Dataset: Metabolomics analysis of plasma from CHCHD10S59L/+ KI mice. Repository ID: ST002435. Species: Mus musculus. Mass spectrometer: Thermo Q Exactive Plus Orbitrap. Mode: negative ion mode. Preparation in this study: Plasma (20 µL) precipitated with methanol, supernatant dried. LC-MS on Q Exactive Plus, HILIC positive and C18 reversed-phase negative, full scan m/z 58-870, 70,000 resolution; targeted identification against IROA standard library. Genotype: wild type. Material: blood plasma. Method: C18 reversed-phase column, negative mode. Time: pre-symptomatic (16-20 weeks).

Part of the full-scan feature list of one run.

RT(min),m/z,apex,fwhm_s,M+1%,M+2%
13.70,431.318,1.9e5,3,-,-
13.71,471.381,1.0e6,3,32,6
13.71,557.327,6.2e5,3,47,-
13.71,344.281,2.7e5,2,-,-
13.72,297.244,6.8e5,4,21,-
13.72,118.926,3.5e5,4,-,-
13.72,443.302,3.1e5,4,-,-
13.72,584.358,2.9e5,6,-,-
13.72,295.190,7.3e5,3,18,-
13.72,356.130,4.0e5,4,27,-
13.72,429.286,2.0e5,3,-,-
13.72,365.231,1.7e5,2,31,-
13.72,499.152,1.6e5,2,-,-
13.73,421.227,3.5e5,15,28,-
13.73,561.122,1.9e5,3,-,-
13.73,512.270,1.8e5,8,-,-
13.73,524.408,1.7e5,2,-,-
13.73,357.160,3.4e5,3,-,-
13.73,431.164,2.4e5,3,-,-
13.73,414.136,2.1e5,4,34,-
13.73,610.354,1.9e5,2,41,-
13.73,493.135,1.6e5,4,-,-
13.74,227.201,7.2e5,2,12,-
13.74,425.148,2.9e5,3,24,-
13.74,363.177,2.8e5,2,-,-
13.74,375.133,1.8e5,3,-,-
13.75,812.282,4.7e5,17,-,-
13.76,445.297,5.0e5,3,29,-
13.77,399.276,2.1e5,4,32,-
13.77,114.933,7.0e5,5,-,-
13.77,435.312,6.1e5,3,29,-
13.77,313.239,2.9e5,3,16,-
13.78,367.247,6.1e5,3,19,-
13.78,503.300,1.6e5,3,49,-
13.79,114.933,7.5e5,1,-,-
13.79,382.182,1.8e5,2,23,-
13.79,100.925,5.6e5,28,-,-
13.79,483.381,1.9e5,2,-,-
13.79,97.930,1.8e5,5,-,-
13.79,415.226,1.8e5,32,-,-
13.79,652.384,1.6e5,6,57,-
13.80,498.291,4.2e5,7,42,-
13.80,369.205,4.1e5,2,18,-
13.80,115.907,3.5e5,2,-,-
13.80,401.143,1.8e5,2,-,-
13.80,341.270,2.6e5,3,-,-
13.81,285.244,8.4e5,4,17,-
13.81,377.143,2.4e5,5,35,-
13.81,131.034,1.8e5,43,-,-
13.82,455.318,5.5e5,3,37,-
13.82,419.302,4.7e5,3,25,-
13.83,277.218,7.3e5,3,25,-
13.83,335.260,3.3e5,2,26,-
13.84,568.353,1.1e6,9,-,-
13.85,312.255,4.5e5,3,25,-
13.85,666.400,3.6e5,6,35,-
13.85,638.278,2.5e5,6,-,-
13.85,84.989,2.4e5,43,-,-
13.85,114.989,1.9e5,13,-,-
13.85,437.328,1.7e5,5,-,-
13.85,702.323,1.1e6,7,31,8
13.85,506.325,3.2e5,5,44,-
13.85,652.293,2.1e5,8,-,-
13.86,770.310,4.6e5,8,35,-
13.86,556.318,2.3e5,7,-,-
13.86,764.293,1.9e5,7,-,-
13.86,569.355,1.8e5,6,-,-
13.87,767.244,7.9e5,3,55,21
13.87,246.887,1.6e5,22,-,-
13.88,115.932,2.4e5,2,-,-
13.89,696.306,2.4e5,7,-,-
13.89,838.298,2.0e5,7,-,-
13.89,496.275,2.0e5,8,-,-
13.90,173.926,4.1e5,14,-,-
13.90,421.297,3.4e5,3,-,-
13.90,171.102,2.3e5,3,-,-
13.90,565.385,2.2e5,2,-,-
13.91,650.405,2.1e5,6,-,-
13.92,413.307,1.9e5,3,34,-
13.93,326.271,4.0e5,2,24,-
13.94,451.163,1.7e5,2,-,-
13.94,529.282,7.1e5,2,35,8
13.94,157.086,2.0e5,3,-,-
13.94,297.244,5.8e5,3,27,-
13.94,321.205,2.4e5,2,-,-
13.94,389.193,2.1e5,3,-,-
13.94,382.146,2.1e5,3,-,-
13.94,383.176,2.0e5,4,19,-
13.95,115.907,3.6e5,2,-,-
13.95,690.400,1.9e5,5,-,-
13.98,449.328,4.6e5,5,34,-
13.98,740.436,1.6e5,2,-,-
13.98,97.930,2.6e5,11,-,-
14.00,362.941,4.1e5,5,-,-
14.00,514.894,9.8e5,6,13,-
14.00,100.932,7.2e5,4,-,-
14.00,133.923,5.1e5,4,-,-
14.00,440.889,4.0e5,6,-,-
14.00,396.891,3.6e5,5,-,-
14.00,365.247,2.8e5,2,-,-
14.00,656.886,2.8e5,5,-,-
14.00,372.902,2.7e5,21,-,-
14.00,644.852,2.6e5,4,-,-
14.00,370.146,2.4e5,3,-,-
14.00,407.284,2.1e5,3,-,-
14.00,309.205,1.6e5,3,-,-
14.01,446.907,1.1e6,12,-,-
14.01,265.148,1.1e6,2,14,-
14.01,582.882,7.5e5,4,13,-
14.01,226.966,6.9e5,21,-,-
14.01,61.987,6.6e5,2,-,-
14.01,535.386,6.6e5,3,47,-
14.01,97.930,4.8e5,3,-,-
14.01,256.156,4.4e5,3,-,-
14.01,380.190,4.1e5,2,33,-
14.01,293.180,3.5e5,3,-,-
14.01,327.164,3.3e5,9,28,-
14.01,101.923,3.3e5,5,-,-
14.01,339.148,3.2e5,2,-,-
14.01,294.954,3.2e5,7,-,-
14.01,417.341,3.1e5,3,-,-
14.01,549.402,3.1e5,3,39,-
14.01,171.946,3.0e5,3,-,-
14.01,279.128,3.0e5,2,-,-
14.01,327.127,2.9e5,3,-,-
14.01,421.227,2.6e5,2,-,-
14.01,142.928,2.5e5,5,-,-
14.01,225.124,2.3e5,3,-,-
14.01,433.336,2.2e5,3,-,-
14.01,306.920,2.1e5,6,-,-
14.01,323.190,2.0e5,2,-,-
14.01,121.028,1.9e5,3,-,-
14.01,385.940,1.9e5,5,-,-
14.01,431.320,1.8e5,2,-,-
14.01,83.929,1.8e5,3,-,-
14.01,391.289,8.6e5,5,28,-
14.01,309.175,7.1e5,3,-,-
14.01,110.975,6.6e5,2,-,-
14.01,588.899,5.9e5,4,-,-
14.01,134.894,5.0e5,6,-,-
14.01,375.276,4.5e5,2,-,-
14.01,145.923,4.5e5,9,-,-
14.01,224.129,4.0e5,2,-,-
14.01,401.310,3.8e5,2,-,-
14.01,307.159,2.6e5,2,-,-
14.01,149.027,1.8e5,4,-,-
14.01,418.344,1.8e5,1,-,-
14.01,146.938,1.7e5,2,-,-
14.01,146.997,1.7e5,7,-,-
14.02,100.925,1.1e6,4,8,-
14.02,650.869,4.4e5,5,-,-
14.02,489.363,3.2e5,13,47,-
14.02,508.877,2.8e5,7,-,-
14.02,576.864,2.8e5,4,-,-
14.02,417.305,1.9e5,2,-,-
14.02,114.989,1.8e5,1,-,-
14.02,304.914,4.4e5,21,-,-
14.02,718.857,2.7e5,4,-,-
14.02,243.947,1.7e5,16,-,-
14.03,786.236,7.0e5,8,34,-
14.03,328.904,3.2e5,7,-,-
14.03,114.933,1.1e6,2,-,-
14.03,115.907,7.3e5,2,-,-
14.03,584.276,5.6e5,4,26,-
14.03,713.234,2.2e5,7,-,-
14.03,159.946,1.8e5,7,-,-
14.04,115.932,6.1e5,2,-,-
14.04,854.224,3.6e5,5,32,-
14.04,652.264,2.9e5,6,-,-
14.04,668.219,1.9e5,6,-,-
14.04,136.891,1.8e5,3,-,-
14.04,325.275,1.7e5,3,-,-
14.04,645.247,2.9e5,7,-,-
14.05,485.397,4.5e5,3,-,-
14.05,571.343,3.2e5,2,58,-
14.05,572.244,2.3e5,6,-,-
14.05,449.201,1.6e5,2,-,-
14.05,651.264,1.1e6,9,-,-
14.05,664.421,1.0e6,5,44,9
14.05,114.933,8.6e5,5,-,-
14.05,719.251,5.3e5,7,-,-
14.05,271.228,5.0e5,25,-,-
14.05,780.219,3.7e5,6,46,-
14.05,299.260,2.9e5,3,23,-
14.05,417.263,2.8e5,3,-,-
14.06,644.243,7.5e5,7,-,-
14.06,712.232,5.7e5,6,-,-
14.06,654.203,2.0e5,5,-,-
14.06,517.283,8.4e5,7,22,-
14.06,622.335,2.4e5,7,-,-
14.07,732.409,2.0e5,4,-,-
14.07,848.206,2.3e5,6,-,-
14.08,640.231,1.7e5,5,-,-
14.09,584.277,4.8e5,4,-,-
14.10,341.143,5.8e5,3,-,-
14.11,309.205,2.1e5,2,-,-
14.11,285.208,5.4e5,3,16,-
14.11,370.146,2.9e5,3,-,-
14.11,371.176,1.9e5,3,-,-
14.11,241.217,2.9e5,3,-,-
